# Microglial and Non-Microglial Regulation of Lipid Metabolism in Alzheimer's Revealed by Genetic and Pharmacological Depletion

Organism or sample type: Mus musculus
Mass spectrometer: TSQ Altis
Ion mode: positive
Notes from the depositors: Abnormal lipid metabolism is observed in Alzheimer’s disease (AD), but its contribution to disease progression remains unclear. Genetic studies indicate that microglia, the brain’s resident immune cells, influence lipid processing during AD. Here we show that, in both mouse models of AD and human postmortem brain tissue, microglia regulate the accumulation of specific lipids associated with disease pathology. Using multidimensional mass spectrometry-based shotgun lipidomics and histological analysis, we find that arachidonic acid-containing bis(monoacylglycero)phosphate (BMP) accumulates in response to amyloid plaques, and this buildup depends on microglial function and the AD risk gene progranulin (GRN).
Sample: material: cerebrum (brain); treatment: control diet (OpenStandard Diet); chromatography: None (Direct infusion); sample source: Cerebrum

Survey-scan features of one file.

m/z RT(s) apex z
553.1 53 1.8e5 -
636.1 53 1.7e5 -
594.2 53 1.6e5 -
514.1 53 1.6e5 -
523.8 53 1.2e5 -
555.0 53 1.2e5 -
539.9 53 9.5e4 -
662.4 54 2.3e5 -
956.4 54 2.2e5 -
923.1 54 1.7e5 -
511.3 54 1.4e5 -
586.5 54 1.2e5 -
985.5 55 2.2e5 -
984.0 55 2.0e5 -
649.2 55 1.8e5 -
562.2 55 1.4e5 -
534.3 55 1.4e5 -
568.3 55 1.1e5 -
989.2 56 2.3e5 -
913.1 56 2.3e5 -
889.9 56 2.3e5 -
977.8 56 2.2e5 -
977.1 56 2.0e5 -
964.9 56 2.0e5 -
559.3 56 2.0e5 -
566.3 56 1.9e5 -
591.6 56 1.9e5 -
508.9 56 1.8e5 -
597.2 56 1.6e5 -
578.3 56 1.6e5 -
592.8 56 1.6e5 -
522.7 56 1.4e5 -
567.9 56 1.3e5 -
557.5 56 1.3e5 -
645.2 57 2.3e5 -
954.7 57 2.2e5 -
609.1 57 2.0e5 -
677.8 57 1.8e5 -
561.0 57 1.8e5 -
625.6 57 1.8e5 -
